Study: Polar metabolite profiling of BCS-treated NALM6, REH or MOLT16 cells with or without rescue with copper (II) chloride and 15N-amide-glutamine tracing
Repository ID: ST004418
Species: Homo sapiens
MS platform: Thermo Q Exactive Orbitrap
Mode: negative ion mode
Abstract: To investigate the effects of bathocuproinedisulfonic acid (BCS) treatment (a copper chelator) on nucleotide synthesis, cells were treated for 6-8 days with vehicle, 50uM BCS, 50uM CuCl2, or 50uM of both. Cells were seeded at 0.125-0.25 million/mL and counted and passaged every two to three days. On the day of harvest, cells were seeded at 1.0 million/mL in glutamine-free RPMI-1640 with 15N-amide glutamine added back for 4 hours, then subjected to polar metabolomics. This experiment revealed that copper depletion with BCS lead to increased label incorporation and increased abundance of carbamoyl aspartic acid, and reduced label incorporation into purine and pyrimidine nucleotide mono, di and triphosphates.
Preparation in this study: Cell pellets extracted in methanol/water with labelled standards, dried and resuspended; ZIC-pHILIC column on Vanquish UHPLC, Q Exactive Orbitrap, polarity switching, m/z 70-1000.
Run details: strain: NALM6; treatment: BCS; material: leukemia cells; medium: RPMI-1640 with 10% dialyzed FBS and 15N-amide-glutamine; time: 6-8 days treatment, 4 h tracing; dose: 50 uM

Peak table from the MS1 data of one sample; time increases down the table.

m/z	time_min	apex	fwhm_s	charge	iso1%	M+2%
232.986	6.78	1.4e5	6	-	-	-
307.000	6.80	3.3e5	10	-	-	-
395.755	6.80	1.8e5	11	-	-	-
593.981	6.80	1.5e5	13	-	-	-
605.003	6.80	1.4e5	10	-	-	-
310.977	6.80	1.3e5	11	-	-	-
157.125	6.81	5.4e5	108	-	-	-
258.000	6.81	3.6e5	7	-	-	-
353.008	6.81	1.8e5	9	-	-	-
119.037	6.81	1.4e5	7	-	-	-
261.974	6.81	1.4e5	15	-	-	-
409.044	6.83	1.5e6	2	-	-	-
390.037	6.83	5.2e5	6	-	-	-
143.109	6.83	4.9e5	111	-	-	-
289.038	6.83	3.7e5	6	-	-	-
408.047	6.83	2.9e5	5	-	-	-
199.023	6.83	2.1e5	18	-	-	-
372.958	6.83	2.1e5	20	-	-	-
166.016	6.83	2.1e5	41	-	-	-
171.140	6.83	2.0e5	89	-	-	-
258.023	6.83	1.5e5	7	-	-	-
214.010	6.83	1.4e5	21	-	-	-
98.994	6.83	1.2e5	10	-	-	-
391.034	6.85	1.3e6	7	1	12	-
812.920	6.86	1.7e6	38	-	-	-
154.964	6.86	6.2e5	18	-	-	-
152.986	6.86	5.4e5	13	-	-	-
761.966	6.86	3.7e5	9	-	-	-
306.967	6.86	3.6e5	11	-	-	-
84.333	6.86	3.2e5	7	-	-	-
108.005	6.86	3.0e5	16	-	-	-
814.919	6.86	2.7e5	16	-	-	-
395.045	6.86	2.5e5	8	-	-	-
156.002	6.86	2.4e5	12	-	-	-
167.989	6.86	2.0e5	18	-	-	-
156.997	6.86	1.7e5	7	-	-	-
88.107	6.86	1.6e5	7	-	-	-
151.995	6.86	1.4e5	12	-	-	-
217.021	6.88	1.6e6	15	1	8	-
187.023	6.88	5.7e5	12	-	-	-
395.022	6.88	2.4e5	6	-	-	-
154.998	6.88	2.2e5	4	-	-	-
472.943	6.88	2.0e5	13	-	-	-
153.947	6.88	2.0e5	9	-	-	-
306.840	6.88	1.6e5	10	-	-	-
170.011	6.88	1.5e5	15	-	-	-
288.918	6.88	1.5e5	6	-	-	-
295.885	6.88	1.5e5	4	-	-	-
112.006	6.88	1.2e5	21	-	-	-
584.977	6.90	6.0e5	4	-	-	-
246.024	6.90	5.1e5	4	-	-	-
395.946	6.90	3.9e5	6	-	-	-
395.940	6.90	3.9e5	7	-	-	-
316.040	6.90	3.8e5	9	-	-	-
396.934	6.90	1.8e5	6	-	-	-
394.764	6.91	4.2e5	15	-	-	-
112.990	6.93	1.2e6	6	-	-	-
395.177	6.96	4.5e5	6	-	-	-
170.021	6.96	1.4e5	7	-	-	-
129.094	6.98	2.4e5	72	-	-	-
161.037	6.98	1.5e5	33	-	-	-
834.903	7.01	1.9e5	7	-	-	-
395.015	7.01	1.2e5	12	-	-	-
727.997	7.03	4.0e5	16	-	-	-
233.155	7.03	1.6e5	21	-	-	-
144.003	7.03	1.5e5	22	-	-	-
99.009	7.06	1.9e6	19	-	-	-
537.010	7.06	6.0e5	15	-	-	-
228.994	7.08	1.2e5	6	-	-	-
554.008	7.10	1.3e5	10	-	-	-
726.994	7.11	1.5e6	16	-	-	-
555.021	7.11	1.2e6	23	1	21	-
246.024	7.11	6.7e5	6	-	-	-
316.040	7.11	4.9e5	16	-	-	-
780.948	7.11	3.5e5	18	-	-	-
349.014	7.11	2.3e5	15	-	-	-
261.010	7.11	2.0e5	7	-	-	-
277.019	7.11	2.0e5	16	-	-	-
84.333	7.11	1.7e5	6	-	-	-
608.975	7.11	1.7e5	28	-	-	-
321.985	7.11	1.4e5	9	-	-	-
172.959	7.11	1.2e5	16	-	-	-
275.029	7.11	1.2e5	7	-	-	-
384.975	7.12	2.9e5	15	1	37	-
128.037	7.13	2.1e6	59	-	-	-
106.042	7.13	4.3e5	9	-	-	-
141.019	7.13	1.7e5	30	-	-	-
143.073	7.13	1.5e5	35	-	-	-
394.763	7.15	1.7e5	13	-	-	-
355.052	7.15	1.9e6	5	1	13	3
112.990	7.15	9.3e5	4	-	-	-
337.042	7.15	7.3e5	4	1	9	-
254.016	7.15	5.1e5	6	-	-	-
553.005	7.15	5.1e5	15	-	-	-
226.997	7.15	3.9e5	4	-	-	-
151.982	7.15	2.4e5	12	-	-	-
395.167	7.15	2.2e5	12	-	-	-
458.903	7.15	1.8e5	10	-	-	-
538.014	7.15	1.8e5	16	-	-	-
306.967	7.15	1.5e5	6	-	-	-
